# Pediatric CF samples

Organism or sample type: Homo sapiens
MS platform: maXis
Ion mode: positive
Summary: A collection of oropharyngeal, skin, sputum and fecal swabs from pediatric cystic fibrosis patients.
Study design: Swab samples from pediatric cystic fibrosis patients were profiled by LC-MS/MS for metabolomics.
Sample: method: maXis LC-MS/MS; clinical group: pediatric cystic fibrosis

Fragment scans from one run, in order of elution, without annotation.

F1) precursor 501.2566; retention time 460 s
M/Z & INTENSITY \\
158.979 & 5 \\
215.010 & 3 \\
215.040 & 45 \\
233.056 & 6 \\
271.065 & 5 \\
289.080 & 6 \\
315.054 & 3 \\
319.135 & 4 \\
327.130 & 6 \\
343.128 & 8 \\
344.131 & 3 \\
345.141 & 7 \\
346.151 & 3 \\
371.124 & 18 \\
372.115 & 2 \\
389.134 & 7 \\
399.190 & 20 \\
400.192 & 5 \\
401.203 & 9 \\
427.181 & 17 \\
428.189 & 4 \\
443.332 & 4 \\
445.194 & 42 \\
446.199 & 10 \\
447.199 & 3 \\
485.337 & 3 \\
499.373 & 5 \\
501.256 & 100 \\

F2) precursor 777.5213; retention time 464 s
M/Z & INTENSITY \\
133.083 & 5 \\
180.990 & 2 \\
237.048 & 3 \\
293.115 & 2 \\
307.257 & 4 \\
325.195 & 2 \\
355.280 & 82 \\
356.281 & 15 \\
357.285 & 2 \\
389.165 & 4 \\
423.254 & 4 \\
424.253 & 5 \\
445.229 & 100 \\
446.234 & 20 \\
447.236 & 4 \\

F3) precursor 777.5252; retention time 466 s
M/Z & INTENSITY \\
133.081 & 3 \\
309.278 & 5 \\
311.293 & 4 \\
355.281 & 82 \\
356.284 & 18 \\
389.171 & 4 \\
424.250 & 3 \\
445.232 & 100 \\
446.235 & 24 \\
447.237 & 3 \\

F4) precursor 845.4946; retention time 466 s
M/Z & INTENSITY \\
89.054 & 14 \\
97.062 & 9 \\
117.087 & 9 \\
133.083 & 56 \\
162.975 & 9 \\
175.094 & 13 \\
177.109 & 59 \\
180.987 & 91 \\
184.071 & 10 \\
198.998 & 54 \\
221.139 & 14 \\
237.050 & 87 \\
255.063 & 11 \\
293.114 & 58 \\
309.277 & 53 \\
310.275 & 13 \\
311.123 & 33 \\
311.295 & 64 \\
312.291 & 16 \\
313.318 & 9 \\
349.175 & 28 \\
350.177 & 12 \\
367.187 & 50 \\
383.204 & 10 \\
423.249 & 100 \\
424.251 & 15 \\
425.256 & 12 \\
445.233 & 23 \\

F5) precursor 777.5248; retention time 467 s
M/Z & INTENSITY \\
133.081 & 5 \\
177.111 & 4 \\
309.277 & 10 \\
310.279 & 2 \\
311.293 & 15 \\
312.296 & 4 \\
355.280 & 86 \\
356.284 & 17 \\
389.167 & 3 \\
445.231 & 100 \\
446.235 & 23 \\
447.237 & 3 \\

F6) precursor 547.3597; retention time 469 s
M/Z & INTENSITY \\
104.031 & 3 \\
135.044 & 3 \\
152.077 & 3 \\
163.079 & 3 \\
166.085 & 6 \\
177.113 & 4 \\
189.115 & 3 \\
206.119 & 3 \\
209.166 & 3 \\
261.106 & 4 \\
283.175 & 4 \\
307.194 & 3 \\
309.284 & 3 \\
311.298 & 8 \\
312.302 & 5 \\
319.141 & 5 \\
321.227 & 3 \\
337.104 & 3 \\
337.201 & 6 \\
357.209 & 3 \\
374.256 & 4 \\
410.353 & 3 \\
487.370 & 8 \\
488.368 & 5 \\
529.389 & 3 \\
545.365 & 100 \\
545.396 & 78 \\
547.362 & 38 \\

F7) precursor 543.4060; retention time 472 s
M/Z & INTENSITY \\
89.055 & 9 \\
103.035 & 9 \\
105.060 & 8 \\
133.084 & 12 \\
177.111 & 16 \\
207.069 & 10 \\
209.112 & 13 \\
235.151 & 46 \\
236.152 & 12 \\
239.146 & 13 \\
263.238 & 11 \\
309.275 & 13 \\
321.227 & 20 \\
322.235 & 9 \\
327.207 & 18 \\
328.205 & 9 \\
349.292 & 8 \\
366.268 & 100 \\
366.771 & 45 \\
367.271 & 31 \\
368.684 & 10 \\
395.262 & 23 \\
396.268 & 13 \\
413.275 & 12 \\
469.299 & 8 \\
523.429 & 16 \\
524.428 & 9 \\
541.317 & 8 \\

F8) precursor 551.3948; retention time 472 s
M/Z & INTENSITY \\
89.056 & 2 \\
105.028 & 2 \\
133.083 & 15 \\
149.008 & 5 \\
149.057 & 10 \\
163.070 & 6 \\
177.109 & 4 \\
193.084 & 3 \\
197.116 & 10 \\
206.121 & 6 \\
243.142 & 28 \\
309.274 & 3 \\
311.256 & 2 \\
325.192 & 2 \\
337.206 & 12 \\
337.264 & 4 \\
338.198 & 2 \\
343.153 & 5 \\
355.150 & 6 \\
355.211 & 3 \\
374.256 & 100 \\
374.759 & 40 \\
375.257 & 13 \\
376.254 & 4 \\
393.229 & 6 \\
548.367 & 3 \\
549.376 & 5 \\

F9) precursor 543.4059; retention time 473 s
M/Z & INTENSITY \\
87.041 & 9 \\
89.051 & 8 \\
109.098 & 7 \\
133.084 & 32 \\
151.142 & 8 \\
162.089 & 8 \\
177.109 & 36 \\
178.111 & 8 \\
207.068 & 14 \\
208.073 & 7 \\
235.156 & 17 \\
239.147 & 10 \\
327.198 & 27 \\
337.101 & 9 \\
359.195 & 13 \\
366.266 & 100 \\
366.768 & 55 \\
367.269 & 25 \\
367.767 & 13 \\
368.195 & 8 \\
387.215 & 7 \\
395.263 & 28 \\
396.266 & 8 \\
413.261 & 9 \\
523.415 & 31 \\
524.425 & 9 \\
540.251 & 10 \\
540.444 & 8 \\

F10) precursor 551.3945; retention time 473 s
M/Z & INTENSITY \\
81.063 & 4 \\
89.054 & 4 \\
105.028 & 4 \\
133.081 & 5 \\
149.057 & 9 \\
163.070 & 9 \\
193.083 & 5 \\
197.117 & 7 \\
206.124 & 6 \\
223.050 & 4 \\
239.146 & 3 \\
243.140 & 17 \\
261.106 & 6 \\
263.238 & 4 \\
311.256 & 4 \\
319.196 & 6 \\
337.204 & 17 \\
337.265 & 3 \\
343.152 & 4 \\
355.157 & 4 \\
355.210 & 6 \\
371.225 & 3 \\
374.256 & 100 \\
374.757 & 48 \\
375.256 & 11 \\
393.229 & 7 \\
548.366 & 5 \\
549.367 & 4 \\

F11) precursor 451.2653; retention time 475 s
M/Z & INTENSITY \\
89.054 & 4 \\
91.048 & 2 \\
96.083 & 1 \\
97.094 & 1 \\
103.033 & 1 \\
105.029 & 2 \\
109.025 & 2 \\
109.098 & 2 \\
119.080 & 1 \\
124.069 & 1 \\
125.055 & 3 \\
133.085 & 3 \\
143.118 & 2 \\
149.055 & 3 \\
179.063 & 3 \\
180.070 & 3 \\
181.078 & 2 \\
208.061 & 4 \\
217.077 & 1 \\
219.057 & 1 \\
239.147 & 2 \\
240.173 & 1 \\
274.178 & 1 \\
321.131 & 1 \\
395.201 & 14 \\
395.306 & 1 \\
417.230 & 2 \\
451.264 & 100 \\

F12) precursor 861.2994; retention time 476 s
M/Z & INTENSITY \\
89.057 & 6 \\
117.086 & 7 \\
131.068 & 4 \\
133.082 & 19 \\
144.073 & 5 \\
166.086 & 6 \\
175.094 & 4 \\
177.108 & 20 \\
188.101 & 7 \\
199.121 & 5 \\
210.114 & 4 \\
221.136 & 14 \\
232.129 & 6 \\
254.141 & 4 \\
265.164 & 7 \\
267.268 & 5 \\
307.258 & 4 \\
311.293 & 100 \\
312.293 & 19 \\
353.219 & 5 \\
377.267 & 3 \\
443.370 & 4 \\
461.216 & 4 \\
503.332 & 6 \\
507.306 & 4 \\
509.323 & 5 \\
859.508 & 4 \\
859.558 & 3 \\

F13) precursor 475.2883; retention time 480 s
M/Z & INTENSITY \\
97.025 & 4 \\
113.019 & 3 \\
115.032 & 5 \\
123.004 & 36 \\
124.008 & 3 \\
125.024 & 3 \\
127.104 & 3 \\
141.014 & 78 \\
142.019 & 8 \\
143.026 & 3 \\
149.057 & 3 \\
150.998 & 2 \\
159.025 & 58 \\
160.029 & 6 \\
163.071 & 3 \\
169.011 & 63 \\
170.014 & 6 \\
187.020 & 100 \\
187.055 & 3 \\
188.027 & 6 \\
197.007 & 4 \\
197.078 & 2 \\
201.164 & 3 \\
215.011 & 7 \\
216.020 & 3 \\
225.070 & 6 \\
261.195 & 2 \\
473.319 & 3 \\

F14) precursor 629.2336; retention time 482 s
M/Z & INTENSITY \\
89.055 & 1 \\
95.081 & 1 \\
105.029 & 1 \\
133.081 & 3 \\
163.071 & 5 \\
164.077 & 1 \\
165.079 & 1 \\
177.108 & 3 \\
189.007 & 1 \\
243.099 & 1 \\
261.107 & 32 \\
262.107 & 2 \\
287.088 & 3 \\
311.292 & 4 \\
312.295 & 1 \\
325.195 & 6 \\
326.196 & 1 \\
327.198 & 1 \\
337.111 & 1 \\
385.161 & 2 \\
409.123 & 30 \\
410.126 & 6 \\
411.128 & 1 \\
411.363 & 1 \\
429.375 & 1 \\
507.196 & 15 \\
508.198 & 3 \\
629.233 & 100 \\

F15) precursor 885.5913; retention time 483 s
M/Z & INTENSITY \\
89.054 & 10 \\
133.082 & 32 \\
177.110 & 7 \\
221.134 & 18 \\
232.123 & 10 \\
238.157 & 7 \\
239.146 & 9 \\
265.162 & 9 \\
279.227 & 8 \\
295.689 & 8 \\
296.188 & 7 \\
309.276 & 100 \\
310.277 & 17 \\
311.290 & 7 \\
335.292 & 11 \\
405.234 & 7 \\
413.334 & 11 \\
441.346 & 13 \\
522.353 & 8 \\
531.359 & 7 \\
754.071 & 8 \\
864.579 & 18 \\
865.601 & 7 \\
882.511 & 9 \\
883.036 & 8 \\
883.434 & 33 \\
883.500 & 17 \\
883.562 & 10 \\

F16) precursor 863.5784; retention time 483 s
M/Z & INTENSITY \\
115.072 & 4 \\
133.082 & 35 \\
159.096 & 3 \\
177.107 & 16 \\
219.120 & 4 \\
221.137 & 15 \\
265.160 & 4 \\
309.187 & 6 \\
309.275 & 100 \\
310.281 & 20 \\
311.286 & 5 \\
317.704 & 6 \\
337.302 & 4 \\
353.302 & 4 \\
377.260 & 8 \\
397.325 & 5 \\
441.353 & 5 \\
485.381 & 4 \\
509.304 & 5 \\
511.324 & 3 \\
513.354 & 6 \\
603.531 & 4 \\
605.538 & 5 \\
849.556 & 4 \\
861.472 & 4 \\
861.524 & 5 \\
862.060 & 3 \\
863.579 & 46 \\

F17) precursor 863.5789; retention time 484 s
M/Z & INTENSITY \\
87.038 & 5 \\
117.088 & 5 \\
127.071 & 6 \\
133.081 & 32 \\
149.057 & 6 \\
175.096 & 4 \\
177.108 & 18 \\
221.136 & 15 \\
265.251 & 5 \\
307.258 & 5 \\
309.190 & 5 \\
309.276 & 100 \\
310.281 & 18 \\
335.281 & 4 \\
353.314 & 7 \\
377.263 & 9 \\
397.244 & 5 \\
421.232 & 5 \\
441.352 & 4 \\
473.260 & 4 \\
511.330 & 5 \\
688.411 & 5 \\
855.083 & 6 \\
855.578 & 10 \\
859.650 & 5 \\
861.513 & 5 \\
861.570 & 9 \\
863.570 & 46 \\

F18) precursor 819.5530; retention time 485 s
M/Z & INTENSITY \\
117.088 & 2 \\
133.084 & 14 \\
155.099 & 2 \\
177.110 & 13 \\
199.122 & 4 \\
221.138 & 7 \\
227.202 & 2 \\
265.164 & 3 \\
265.242 & 4 \\
267.159 & 3 \\
307.261 & 4 \\
309.276 & 100 \\
310.280 & 18 \\
311.288 & 4 \\
327.206 & 3 \\
353.303 & 6 \\
354.304 & 3 \\
377.256 & 4 \\
393.217 & 3 \\
397.250 & 3 \\
441.359 & 3 \\
465.189 & 3 \\
485.376 & 2 \\
811.032 & 5 \\
811.544 & 5 \\
812.028 & 3 \\
817.460 & 3 \\
819.552 & 32 \\

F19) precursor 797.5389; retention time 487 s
M/Z & INTENSITY \\
89.055 & 8 \\
117.088 & 3 \\
131.067 & 3 \\
133.082 & 24 \\
177.109 & 13 \\
178.107 & 2 \\
184.071 & 10 \\
199.120 & 3 \\
221.134 & 6 \\
309.187 & 4 \\
309.276 & 100 \\
310.281 & 21 \\
311.292 & 6 \\
327.199 & 3 \\
335.290 & 4 \\
337.104 & 3 \\
337.316 & 3 \\
353.213 & 2 \\
353.301 & 5 \\
355.283 & 3 \\
369.295 & 12 \\
451.267 & 7 \\
452.271 & 4 \\
495.251 & 5 \\
789.024 & 3 \\
789.540 & 3 \\
795.380 & 3 \\
797.535 & 26 \\

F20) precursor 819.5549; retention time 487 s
M/Z & INTENSITY \\
89.054 & 9 \\
133.081 & 30 \\
159.095 & 5 \\
177.109 & 13 \\
178.110 & 5 \\
184.071 & 10 \\
221.137 & 6 \\
245.137 & 5 \\
265.160 & 6 \\
307.259 & 7 \\
309.276 & 100 \\
310.281 & 14 \\
311.286 & 7 \\
335.286 & 4 \\
337.106 & 5 \\
353.310 & 5 \\
354.218 & 4 \\
365.136 & 5 \\
377.267 & 7 \\
383.747 & 4 \\
395.359 & 4 \\
463.309 & 4 \\
477.243 & 6 \\
595.386 & 6 \\
801.557 & 4 \\
811.542 & 7 \\
817.504 & 5 \\
819.545 & 30 \\

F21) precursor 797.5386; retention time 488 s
M/Z & INTENSITY \\
89.056 & 10 \\
133.082 & 12 \\
177.111 & 15 \\
184.072 & 14 \\
221.132 & 7 \\
227.194 & 6 \\
254.141 & 4 \\
265.163 & 5 \\
283.171 & 6 \\
283.265 & 5 \\
309.276 & 100 \\
310.277 & 16 \\
311.292 & 4 \\
337.103 & 5 \\
338.105 & 5 \\
353.210 & 5 \\
353.298 & 9 \\
355.276 & 4 \\
365.132 & 20 \\
366.139 & 9 \\
369.293 & 26 \\
370.297 & 13 \\
451.265 & 27 \\
452.266 & 20 \\
479.257 & 5 \\
776.527 & 5 \\
789.519 & 5 \\
795.373 & 4 \\

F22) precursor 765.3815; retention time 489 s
M/Z & INTENSITY \\
133.083 & 3 \\
184.071 & 10 \\
307.262 & 3 \\
309.276 & 8 \\
337.102 & 32 \\
338.107 & 6 \\
449.257 & 3 \\
451.264 & 100 \\
452.268 & 23 \\
453.272 & 3 \\

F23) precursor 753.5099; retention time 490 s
M/Z & INTENSITY \\
89.054 & 3 \\
133.082 & 21 \\
134.084 & 2 \\
177.109 & 16 \\
178.112 & 3 \\
221.136 & 5 \\
283.174 & 3 \\
307.258 & 4 \\
309.277 & 100 \\
310.280 & 16 \\
311.290 & 6 \\
325.199 & 16 \\
335.288 & 6 \\
337.102 & 2 \\
337.308 & 3 \\
353.299 & 3 \\
361.273 & 18 \\
362.274 & 4 \\
365.130 & 3 \\
392.289 & 6 \\
437.195 & 3 \\
441.359 & 3 \\
451.264 & 52 \\
452.268 & 15 \\
453.276 & 3 \\
484.281 & 2 \\
612.536 & 2 \\
751.416 & 3 \\

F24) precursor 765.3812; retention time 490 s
M/Z & INTENSITY \\
133.083 & 3 \\
184.068 & 6 \\
307.258 & 3 \\
309.276 & 4 \\
337.103 & 38 \\
338.105 & 6 \\
395.198 & 2 \\
449.253 & 3 \\
451.264 & 100 \\
452.267 & 23 \\
453.269 & 4 \\

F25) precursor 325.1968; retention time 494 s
M/Z & INTENSITY \\
119.091 & 5 \\
126.983 & 5 \\
135.070 & 6 \\
159.115 & 6 \\
184.201 & 13 \\
186.219 & 100 \\
187.224 & 7 \\
189.157 & 4 \\
213.128 & 7 \\
238.166 & 4 \\
253.156 & 4 \\
269.133 & 5 \\
285.180 & 4 \\
305.214 & 7 \\
322.074 & 7 \\
325.198 & 7 \\

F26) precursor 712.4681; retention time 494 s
M/Z & INTENSITY \\
89.052 & 5 \\
133.083 & 24 \\
144.074 & 4 \\
146.091 & 3 \\
175.092 & 4 \\
177.109 & 9 \\
188.099 & 4 \\
221.132 & 7 \\
233.127 & 2 \\
265.248 & 4 \\
283.172 & 3 \\
307.262 & 4 \\
309.276 & 100 \\
310.281 & 23 \\
311.287 & 3 \\
327.202 & 3 \\
353.303 & 2 \\
365.125 & 3 \\
369.295 & 6 \\
393.203 & 3 \\
517.311 & 3 \\
613.411 & 6 \\
614.405 & 2 \\
701.487 & 3 \\
709.462 & 16 \\
709.981 & 2 \\
710.465 & 11 \\
712.467 & 6 \\

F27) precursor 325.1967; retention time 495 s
M/Z & INTENSITY \\
107.079 & 7 \\
109.094 & 7 \\
122.070 & 9 \\
151.110 & 7 \\
157.098 & 5 \\
184.208 & 15 \\
186.220 & 100 \\
187.223 & 11 \\
223.104 & 7 \\
233.036 & 8 \\
304.194 & 7 \\

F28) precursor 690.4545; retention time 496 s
M/Z & INTENSITY \\
89.055 & 2 \\
133.082 & 13 \\
151.073 & 2 \\
177.108 & 7 \\
221.133 & 6 \\
265.162 & 2 \\
265.249 & 2 \\
273.250 & 2 \\
276.161 & 2 \\
283.178 & 2 \\
291.265 & 2 \\
307.260 & 10 \\
309.197 & 3 \\
309.277 & 100 \\
310.279 & 20 \\
311.283 & 4 \\
337.102 & 3 \\
337.309 & 2 \\
353.211 & 3 \\
353.296 & 3 \\
441.359 & 3 \\
459.270 & 2 \\
687.418 & 3 \\
687.473 & 9 \\
688.479 & 5 \\
690.453 & 5 \\

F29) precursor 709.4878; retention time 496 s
M/Z & INTENSITY \\
133.082 & 26 \\
163.067 & 5 \\
177.110 & 19 \\
184.071 & 100 \\
185.074 & 8 \\
221.138 & 6 \\
239.149 & 4 \\
266.260 & 4 \\
283.176 & 6 \\
307.261 & 9 \\
309.186 & 5 \\
309.278 & 74 \\
310.283 & 21 \\
327.203 & 10 \\
335.278 & 4 \\
337.103 & 9 \\
338.112 & 7 \\
349.183 & 4 \\
365.135 & 96 \\
366.136 & 25 \\
369.291 & 5 \\
395.242 & 22 \\
397.258 & 5 \\
613.403 & 7 \\
689.473 & 4 \\
706.537 & 25 \\
707.445 & 5 \\
707.532 & 23 \\

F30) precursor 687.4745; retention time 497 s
M/Z & INTENSITY \\
117.084 & 9 \\
133.082 & 32 \\
166.086 & 9 \\
177.108 & 23 \\
184.070 & 6 \\
210.113 & 7 \\
219.120 & 8 \\
221.139 & 7 \\
227.101 & 6 \\
277.218 & 7 \\
283.261 & 14 \\
307.265 & 8 \\
309.277 & 100 \\
310.279 & 22 \\
311.279 & 9 \\
337.103 & 8 \\
353.210 & 6 \\
353.262 & 10 \\
353.300 & 8 \\
366.143 & 7 \\
451.268 & 6 \\
479.257 & 6 \\
480.260 & 9 \\
547.458 & 6 \\
649.503 & 10 \\
684.477 & 6 \\
685.469 & 8 \\
687.472 & 18 \\

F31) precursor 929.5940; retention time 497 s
M/Z & INTENSITY \\
95.081 & 3 \\
177.106 & 4 \\
215.125 & 2 \\
221.113 & 3 \\
221.133 & 4 \\
222.141 & 2 \\
265.156 & 2 \\
307.258 & 3 \\
309.287 & 2 \\
310.276 & 3 \\
325.269 & 3 \\
337.106 & 17 \\
338.106 & 6 \\
365.128 & 2 \\
395.211 & 3 \\
412.377 & 3 \\
435.030 & 3 \\
464.967 & 3 \\
477.229 & 7 \\
498.269 & 4 \\
591.307 & 3 \\
591.426 & 3 \\
867.439 & 2 \\
908.617 & 6 \\
909.615 & 5 \\
926.524 & 4 \\
927.451 & 15 \\
929.593 & 100 \\

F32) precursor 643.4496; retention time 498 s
M/Z & INTENSITY \\
89.056 & 3 \\
133.082 & 15 \\
155.093 & 3 \\
177.107 & 5 \\
221.133 & 6 \\
265.253 & 4 \\
309.276 & 100 \\
310.280 & 20 \\
311.287 & 3 \\
325.196 & 3 \\
326.199 & 3 \\
337.104 & 4 \\
338.105 & 4 \\
353.301 & 5 \\
641.420 & 4 \\

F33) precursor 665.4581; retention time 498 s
M/Z & INTENSITY \\
87.040 & 3 \\
89.054 & 4 \\
95.084 & 4 \\
117.086 & 4 \\
131.066 & 4 \\
133.083 & 15 \\
135.098 & 3 \\
175.091 & 4 \\
177.110 & 13 \\
184.068 & 4 \\
221.130 & 8 \\
265.251 & 5 \\
307.260 & 4 \\
309.276 & 100 \\
310.277 & 31 \\
311.279 & 5 \\
325.194 & 25 \\
327.208 & 4 \\
335.273 & 4 \\
337.103 & 73 \\
337.199 & 4 \\
338.101 & 9 \\
353.311 & 4 \\
365.132 & 64 \\
366.140 & 7 \\
437.228 & 4 \\
645.462 & 4 \\
663.431 & 7 \\

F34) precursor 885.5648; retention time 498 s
M/Z & INTENSITY \\
133.083 & 4 \\
149.053 & 3 \\
151.108 & 3 \\
221.132 & 4 \\
222.137 & 2 \\
227.196 & 7 \\
265.161 & 3 \\
273.243 & 4 \\
283.182 & 2 \\
283.258 & 4 \\
285.217 & 3 \\
307.265 & 2 \\
309.278 & 3 \\
331.167 & 3 \\
333.790 & 2 \\
413.318 & 2 \\
489.341 & 3 \\
531.354 & 2 \\
533.370 & 3 \\
570.343 & 3 \\
657.471 & 2 \\
718.492 & 2 \\
725.411 & 2 \\
864.599 & 6 \\
865.598 & 4 \\
866.592 & 3 \\
883.531 & 5 \\
885.562 & 100 \\

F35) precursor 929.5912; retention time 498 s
M/Z & INTENSITY \\
123.083 & 3 \\
133.083 & 6 \\
166.090 & 3 \\
177.110 & 9 \\
211.131 & 4 \\
228.128 & 5 \\
229.209 & 3 \\
283.174 & 5 \\
283.261 & 4 \\
307.261 & 7 \\
309.269 & 3 \\
329.247 & 4 \\
337.104 & 9 \\
338.106 & 4 \\
411.249 & 3 \\
411.359 & 6 \\
477.220 & 3 \\
507.285 & 4 \\
547.327 & 5 \\
577.394 & 6 \\
587.298 & 4 \\
867.457 & 6 \\
908.606 & 9 \\
909.616 & 5 \\
910.608 & 3 \\
927.451 & 24 \\
927.588 & 5 \\
929.592 & 100 \\

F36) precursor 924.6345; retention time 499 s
M/Z & INTENSITY \\
89.054 & 3 \\
141.164 & 4 \\
177.107 & 4 \\
185.185 & 6 \\
229.210 & 6 \\
273.240 & 6 \\
301.113 & 3 \\
311.289 & 5 \\
337.101 & 5 \\
411.359 & 5 \\
413.374 & 3 \\
415.205 & 3 \\
429.263 & 5 \\
431.380 & 3 \\
432.388 & 3 \\
459.265 & 3 \\
503.295 & 4 \\
591.311 & 5 \\
592.314 & 5 \\
767.447 & 4 \\
867.450 & 4 \\
907.613 & 47 \\
908.609 & 27 \\
909.619 & 10 \\
921.558 & 4 \\
922.008 & 100 \\
922.551 & 3 \\
923.010 & 27 \\

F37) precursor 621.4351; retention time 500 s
M/Z & INTENSITY \\
89.055 & 4 \\
133.082 & 12 \\
177.108 & 7 \\
210.115 & 2 \\
221.135 & 3 \\
309.276 & 100 \\
310.280 & 16 \\
311.287 & 2 \\
353.217 & 2 \\
353.303 & 2 \\
437.235 & 2 \\
619.451 & 3 \\

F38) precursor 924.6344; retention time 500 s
M/Z & INTENSITY \\
89.058 & 5 \\
99.114 & 6 \\
133.079 & 8 \\
141.162 & 7 \\
177.110 & 4 \\
185.184 & 4 \\
221.140 & 5 \\
229.213 & 6 \\
273.239 & 9 \\
287.267 & 4 \\
309.273 & 7 \\
431.386 & 4 \\
432.389 & 4 \\
459.268 & 5 \\
495.290 & 4 \\
547.323 & 4 \\
567.361 & 4 \\
587.294 & 4 \\
591.316 & 8 \\
592.329 & 5 \\
768.464 & 4 \\
907.607 & 61 \\
908.615 & 31 \\
909.632 & 12 \\
921.555 & 4 \\
922.010 & 100 \\
922.560 & 4 \\
923.013 & 28 \\

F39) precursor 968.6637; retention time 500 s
M/Z & INTENSITY \\
83.080 & 6 \\
133.082 & 9 \\
141.160 & 10 \\
177.109 & 14 \\
185.188 & 7 \\
221.133 & 9 \\
229.210 & 9 \\
265.167 & 6 \\
273.237 & 6 \\
309.275 & 11 \\
379.280 & 53 \\
380.281 & 11 \\
411.359 & 8 \\
459.268 & 11 \\
495.254 & 100 \\
495.338 & 6 \\
496.261 & 31 \\
499.369 & 13 \\
500.374 & 6 \\
547.324 & 8 \\
591.349 & 7 \\
613.409 & 27 \\
614.412 & 15 \\
616.424 & 7 \\
951.635 & 79 \\
952.640 & 44 \\
953.629 & 10 \\
966.590 & 7 \\

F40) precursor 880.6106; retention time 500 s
M/Z & INTENSITY \\
89.054 & 11 \\
133.082 & 15 \\
141.160 & 18 \\
166.087 & 7 \\
177.110 & 11 \\
185.184 & 8 \\
205.153 & 6 \\
229.214 & 12 \\
265.148 & 8 \\
273.240 & 14 \\
275.194 & 6 \\
277.210 & 6 \\
298.174 & 5 \\
307.257 & 6 \\
309.281 & 8 \\
339.320 & 6 \\
371.215 & 6 \\
395.379 & 6 \\
413.317 & 6 \\
415.237 & 7 \\
503.295 & 7 \\
591.352 & 8 \\
723.432 & 12 \\
863.580 & 100 \\
864.592 & 44 \\
865.606 & 8 \\
877.512 & 11 \\
878.542 & 7 \\

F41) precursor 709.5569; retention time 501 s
M/Z & INTENSITY \\
184.070 & 22 \\
353.263 & 100 \\
354.267 & 16 \\
355.268 & 3 \\
363.265 & 3 \\
365.134 & 6 \\
368.281 & 3 \\
379.279 & 82 \\
380.281 & 21 \\
381.284 & 3 \\

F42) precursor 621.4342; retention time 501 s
M/Z & INTENSITY \\
117.090 & 5 \\
133.081 & 14 \\
163.106 & 3 \\
168.102 & 3 \\
177.107 & 14 \\
193.119 & 4 \\
221.134 & 7 \\
257.026 & 5 \\
261.103 & 4 \\
265.163 & 6 \\
289.163 & 3 \\
307.172 & 3 \\
309.185 & 5 \\
309.276 & 100 \\
310.279 & 30 \\
311.286 & 4 \\
365.123 & 3 \\
393.349 & 3 \\
411.361 & 10 \\
425.335 & 3 \\
437.233 & 3 \\
459.279 & 3 \\
573.357 & 3 \\
618.414 & 4 \\
618.440 & 5 \\
619.343 & 4 \\
619.384 & 8 \\
619.441 & 9 \\

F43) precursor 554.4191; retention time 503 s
M/Z & INTENSITY \\
105.069 & 5 \\
113.128 & 4 \\
123.036 & 4 \\
124.083 & 5 \\
137.103 & 4 \\
177.108 & 7 \\
196.059 & 4 \\
207.058 & 4 \\
239.147 & 5 \\
243.230 & 5 \\
244.147 & 46 \\
253.160 & 4 \\
264.268 & 4 \\
265.244 & 6 \\
275.087 & 8 \\
283.053 & 4 \\
299.175 & 5 \\
321.168 & 4 \\
327.207 & 4 \\
339.219 & 8 \\
355.185 & 6 \\
376.271 & 100 \\
376.773 & 34 \\
377.270 & 15 \\
378.779 & 5 \\
395.241 & 5 \\
509.406 & 6 \\
551.289 & 4 \\

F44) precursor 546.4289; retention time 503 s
M/Z & INTENSITY \\
85.097 & 13 \\
95.079 & 18 \\
97.074 & 12 \\
107.082 & 14 \\
135.112 & 18 \\
177.106 & 20 \\
177.157 & 12 \\
207.068 & 30 \\
236.161 & 23 \\
237.154 & 25 \\
251.055 & 18 \\
253.153 & 13 \\
290.251 & 12 \\
313.209 & 13 \\
333.158 & 12 \\
337.099 & 20 \\
359.209 & 29 \\
360.209 & 13 \\
368.282 & 100 \\
368.787 & 92 \\
369.288 & 46 \\
369.779 & 31 \\
386.256 & 14 \\
397.276 & 41 \\
398.278 & 13 \\
399.271 & 13 \\
411.337 & 12 \\
471.304 & 23 \\

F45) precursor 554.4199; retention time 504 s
M/Z & INTENSITY \\
93.064 & 10 \\
109.096 & 10 \\
114.066 & 6 \\
122.058 & 7 \\
133.085 & 12 \\
163.073 & 16 \\
177.114 & 10 \\
221.131 & 8 \\
235.146 & 6 \\
239.126 & 7 \\
244.146 & 23 \\
245.151 & 8 \\
265.243 & 9 \\
283.260 & 7 \\
309.278 & 100 \\
310.289 & 23 \\
327.195 & 9 \\
339.220 & 7 \\
376.269 & 70 \\
376.707 & 9 \\
376.771 & 40 \\
377.274 & 21 \\
415.245 & 17 \\
497.356 & 9 \\
551.322 & 16 \\
551.390 & 15 \\
552.392 & 10 \\
554.423 & 13 \\

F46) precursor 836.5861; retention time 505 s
M/Z & INTENSITY \\
85.097 & 6 \\
133.081 & 12 \\
141.160 & 17 \\
177.112 & 8 \\
184.072 & 12 \\
199.163 & 6 \\
229.213 & 6 \\
273.241 & 13 \\
307.262 & 7 \\
309.278 & 7 \\
339.319 & 13 \\
365.133 & 25 \\
379.280 & 21 \\
477.333 & 68 \\
478.334 & 41 \\
479.296 & 10 \\
479.347 & 42 \\
480.304 & 8 \\
480.353 & 10 \\
481.326 & 7 \\
483.349 & 8 \\
495.255 & 20 \\
497.265 & 6 \\
503.307 & 6 \\
523.284 & 7 \\
819.557 & 100 \\
820.563 & 45 \\
821.579 & 9 \\

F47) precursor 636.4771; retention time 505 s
M/Z & INTENSITY \\
117.088 & 37 \\
118.090 & 9 \\
133.082 & 19 \\
157.120 & 13 \\
166.124 & 10 \\
175.130 & 69 \\
186.124 & 9 \\
233.171 & 51 \\
234.176 & 14 \\
282.276 & 13 \\
291.211 & 25 \\
309.275 & 9 \\
310.284 & 10 \\
325.196 & 72 \\
326.189 & 9 \\
331.223 & 13 \\
337.102 & 100 \\
338.108 & 14 \\
339.288 & 11 \\
353.215 & 7 \\
379.283 & 11 \\
389.246 & 11 \\
439.355 & 7 \\
483.348 & 8 \\
633.339 & 7 \\
633.455 & 16 \\
634.426 & 15 \\
634.470 & 18 \\

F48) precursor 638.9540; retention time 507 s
M/Z & INTENSITY \\
115.073 & 20 \\
117.086 & 53 \\
133.082 & 16 \\
137.100 & 13 \\
157.117 & 15 \\
175.131 & 53 \\
177.112 & 10 \\
215.140 & 11 \\
229.137 & 9 \\
233.172 & 44 \\
234.176 & 9 \\
239.148 & 11 \\
244.163 & 15 \\
291.212 & 17 \\
309.279 & 9 \\
325.194 & 100 \\
337.104 & 73 \\
339.318 & 10 \\
389.249 & 15 \\
411.366 & 10 \\
447.293 & 21 \\
465.333 & 11 \\
505.330 & 14 \\
563.367 & 12 \\
621.423 & 10 \\
637.299 & 19 \\
637.398 & 13 \\
637.453 & 17 \\

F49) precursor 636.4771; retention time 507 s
M/Z & INTENSITY \\
115.071 & 17 \\
117.086 & 38 \\
133.082 & 36 \\
157.117 & 14 \\
171.136 & 13 \\
175.127 & 62 \\
177.110 & 22 \\
233.173 & 71 \\
255.151 & 14 \\
282.280 & 19 \\
291.212 & 34 \\
292.225 & 18 \\
295.264 & 13 \\
325.200 & 100 \\
331.206 & 12 \\
337.101 & 58 \\
338.113 & 19 \\
349.255 & 12 \\
367.270 & 19 \\
389.252 & 16 \\
407.299 & 20 \\
447.292 & 15 \\
487.314 & 11 \\
505.342 & 17 \\
558.427 & 12 \\
563.371 & 12 \\
633.486 & 16 \\
634.450 & 17 \\

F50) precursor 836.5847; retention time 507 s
M/Z & INTENSITY \\
141.160 & 18 \\
177.109 & 26 \\
184.068 & 12 \\
221.138 & 7 \\
229.214 & 14 \\
257.080 & 8 \\
273.241 & 13 \\
309.280 & 8 \\
319.103 & 8 \\
365.135 & 13 \\
371.216 & 14 \\
379.277 & 39 \\
459.271 & 12 \\
477.334 & 86 \\
478.336 & 42 \\
479.346 & 46 \\
480.347 & 12 \\
483.341 & 16 \\
495.258 & 9 \\
497.279 & 8 \\
523.286 & 11 \\
547.308 & 8 \\
679.405 & 16 \\
819.558 & 100 \\
820.560 & 32 \\
821.555 & 8 \\
833.516 & 11 \\
834.516 & 9 \\

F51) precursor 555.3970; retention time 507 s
M/Z & INTENSITY \\
83.083 & 7 \\
87.039 & 6 \\
96.082 & 5 \\
133.083 & 17 \\
161.116 & 6 \\
175.142 & 8 \\
177.108 & 21 \\
210.151 & 5 \\
244.154 & 5 \\
245.153 & 6 \\
247.234 & 9 \\
265.248 & 9 \\
275.086 & 13 \\
309.277 & 100 \\
310.290 & 11 \\
323.145 & 11 \\
327.201 & 6 \\
353.219 & 7 \\
355.100 & 6 \\
369.150 & 8 \\
376.269 & 34 \\
376.771 & 32 \\
377.285 & 7 \\
389.159 & 6 \\
415.249 & 20 \\
521.354 & 10 \\
553.286 & 21 \\
553.398 & 10 \\
